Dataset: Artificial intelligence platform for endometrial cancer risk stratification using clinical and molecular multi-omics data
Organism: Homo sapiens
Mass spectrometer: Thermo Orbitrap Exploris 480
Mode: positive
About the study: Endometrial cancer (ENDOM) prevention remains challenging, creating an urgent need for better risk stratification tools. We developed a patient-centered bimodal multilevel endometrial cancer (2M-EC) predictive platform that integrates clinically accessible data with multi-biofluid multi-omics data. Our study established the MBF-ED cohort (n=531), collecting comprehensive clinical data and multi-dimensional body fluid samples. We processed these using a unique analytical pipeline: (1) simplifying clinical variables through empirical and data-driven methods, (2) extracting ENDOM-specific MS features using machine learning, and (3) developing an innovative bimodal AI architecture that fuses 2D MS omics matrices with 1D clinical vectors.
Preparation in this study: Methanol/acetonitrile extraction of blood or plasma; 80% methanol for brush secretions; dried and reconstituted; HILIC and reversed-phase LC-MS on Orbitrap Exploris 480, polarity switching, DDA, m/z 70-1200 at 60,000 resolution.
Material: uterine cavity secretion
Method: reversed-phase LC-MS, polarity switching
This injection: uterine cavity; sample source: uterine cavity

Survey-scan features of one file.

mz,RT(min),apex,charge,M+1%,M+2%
72.081,10.28,1.1e7,-,-,-
607.391,10.28,1.1e6,1,32,-
728.559,10.28,1.0e6,1,41,-
86.729,10.29,1.7e6,-,-,-
337.274,10.29,9.4e5,-,-,-
86.840,10.29,7.9e5,-,-,-
119.126,10.30,1.4e7,-,-,-
102.132,10.30,2.9e6,-,-,-
702.543,10.31,2.6e6,1,52,-
696.598,10.31,1.8e6,1,38,-
603.534,10.31,9.7e5,1,46,-
740.522,10.32,2.0e6,1,47,24
408.369,10.32,1.3e6,-,-,-
98.984,10.32,1.0e6,-,-,-
592.470,10.32,9.3e5,1,43,-
599.503,10.32,9.2e5,-,-,-
72.081,10.33,1.0e7,-,-,-
790.537,10.33,6.2e6,1,52,-
858.600,10.33,5.4e6,1,52,18
704.521,10.33,2.9e6,1,39,-
649.519,10.33,2.4e6,1,58,-
135.084,10.33,2.2e6,-,-,-
722.614,10.33,1.6e6,-,-,-
407.327,10.33,1.1e6,-,-,-
368.388,10.33,1.1e6,-,-,-
394.404,10.33,9.7e5,-,-,-
764.522,10.34,9.3e6,1,47,16
549.412,10.34,6.0e6,1,37,-
565.386,10.34,5.5e6,1,36,11
623.503,10.34,3.7e6,1,39,11
537.535,10.36,2.8e6,1,29,-
926.749,10.36,1.1e6,1,61,-
84.062,10.36,1.0e6,-,-,-
76.076,10.37,9.8e6,-,-,-
652.571,10.37,1.1e6,-,-,-
282.279,10.37,9.5e5,-,-,-
841.624,10.38,8.4e5,-,-,-
768.552,10.39,3.2e6,1,58,-
794.568,10.39,1.1e6,-,-,-
899.684,10.39,9.3e5,1,57,-
864.622,10.40,3.0e6,1,50,-
923.684,10.40,2.8e6,1,60,22
844.525,10.40,1.8e6,1,51,-
937.699,10.40,1.2e6,1,75,-
687.559,10.40,8.0e5,-,-,-
89.619,10.41,4.7e6,-,-,-
89.731,10.41,2.6e6,-,-,-
828.551,10.41,1.7e6,1,69,-
536.165,10.41,1.4e6,-,-,-
102.123,10.42,2.3e6,-,-,-
882.723,10.42,1.3e6,-,-,-
908.738,10.42,1.1e6,1,56,-
678.588,10.42,1.1e6,-,-,-
135.084,10.43,2.1e6,-,-,-
73.076,10.44,1.5e6,-,-,-
722.511,10.44,1.3e6,-,-,-
132.135,10.45,4.1e6,-,-,-
76.039,10.45,1.7e6,-,-,-
184.073,10.49,5.7e6,-,-,-
675.543,10.49,5.4e6,1,44,11
744.590,10.49,2.6e6,1,45,-
796.621,10.49,2.2e6,1,45,-
838.698,10.50,1.4e6,1,59,-
864.711,10.50,1.4e6,1,61,-
479.443,10.50,9.3e5,-,-,-
766.537,10.51,7.9e6,1,48,-
625.519,10.51,4.0e6,1,46,16
764.559,10.51,1.9e6,1,42,-
740.522,10.52,6.9e6,1,41,11
599.503,10.52,3.5e6,1,42,-
774.542,10.52,3.3e6,1,48,-
102.123,10.52,3.2e6,-,-,-
379.354,10.53,1.0e7,1,26,-
100.113,10.53,8.7e6,-,-,-
385.274,10.53,9.4e5,-,-,-
748.527,10.54,1.0e7,1,47,14
834.600,10.54,7.9e6,1,42,15
792.590,10.54,2.3e6,1,61,-
215.176,10.54,8.2e5,-,-,-
90.091,10.55,1.2e7,-,-,-
89.843,10.55,3.1e6,-,-,-
866.638,10.55,1.8e6,-,-,-
770.568,10.55,1.3e6,1,54,-
847.544,10.55,8.5e5,-,-,-
846.540,10.56,8.9e5,-,-,-
102.091,10.57,1.3e7,-,-,-
925.700,10.57,3.6e6,1,58,-
744.553,10.57,2.7e6,1,48,18
939.715,10.57,2.5e6,1,53,-
102.123,10.59,3.0e6,-,-,-
899.685,10.60,1.2e7,1,53,16
913.700,10.60,7.2e6,1,55,20
820.525,10.60,3.4e6,1,43,21
144.175,10.60,1.6e6,-,-,-
794.671,10.60,8.9e5,-,-,-
87.064,10.61,4.5e6,-,-,-
101.107,10.61,2.1e6,-,-,-
86.953,10.62,8.4e6,-,-,-
790.574,10.62,3.5e6,1,48,-
87.176,10.62,1.3e6,-,-,-
